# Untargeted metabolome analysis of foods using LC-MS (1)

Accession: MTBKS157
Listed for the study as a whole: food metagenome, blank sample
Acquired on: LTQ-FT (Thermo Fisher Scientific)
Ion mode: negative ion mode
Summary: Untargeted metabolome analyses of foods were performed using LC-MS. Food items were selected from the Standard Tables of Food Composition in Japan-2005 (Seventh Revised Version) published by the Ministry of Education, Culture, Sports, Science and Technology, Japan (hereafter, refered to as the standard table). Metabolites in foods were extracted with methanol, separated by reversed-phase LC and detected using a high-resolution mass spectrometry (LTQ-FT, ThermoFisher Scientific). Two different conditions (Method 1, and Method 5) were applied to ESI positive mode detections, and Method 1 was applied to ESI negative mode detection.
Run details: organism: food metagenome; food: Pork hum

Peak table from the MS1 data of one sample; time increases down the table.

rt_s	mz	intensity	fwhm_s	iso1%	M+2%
1198	623.204	2.4e4	21	22	-
1210	1060.432	1.2e4	18	45	15
1220	627.156	2.0e4	17	19	28
1220	637.185	2.0e4	17	21	-
1220	591.179	1.3e4	17	31	-
1220	723.232	1.3e4	84	27	-
1225	433.156	1.9e4	119	18	-
1225	441.101	1.8e4	97	-	-
1225	389.130	1.7e4	127	-	-
1240	259.130	2.1e4	23	11	-
1240	603.262	1.9e4	23	28	7
1245	505.177	1.8e4	128	-	-
1274	642.085	1.3e4	18	18	4
1284	572.114	5.4e4	21	18	3
1287	665.112	1.6e4	24	22	4
1327	588.109	4.1e4	22	18	3
1355	752.241	1.2e4	82	-	-
1366	666.096	2.1e4	23	19	3
1389	379.101	2.1e4	11	13	30
1394	654.310	2.0e4	51	-	-
1400	1001.527	1.3e4	14	47	11
1414	666.096	1.7e4	17	21	5
1422	379.101	1.6e4	14	10	31
1425	681.107	2.2e4	17	16	5
1436	400.220	2.2e4	17	15	-
1439	1081.470	1.8e4	14	47	16
1451	1179.368	4.4e4	20	49	19
1465	1024.569	4.9e4	23	51	15
1491	695.122	2.2e4	17	23	4
1564	744.316	1.5e4	18	23	6
1573	586.130	1.3e4	17	17	-
1599	218.103	1.3e4	32	12	-
1616	293.114	1.5e4	28	15	-
1627	357.089	1.7e4	23	12	-
1630	884.327	1.5e4	17	35	9
1684	218.103	2.2e4	28	11	-
1708	277.119	2.0e4	16	14	-
1713	724.326	1.8e4	16	30	-
1730	1058.538	2.7e4	12	99	-
1736	231.135	1.3e4	20	8	-
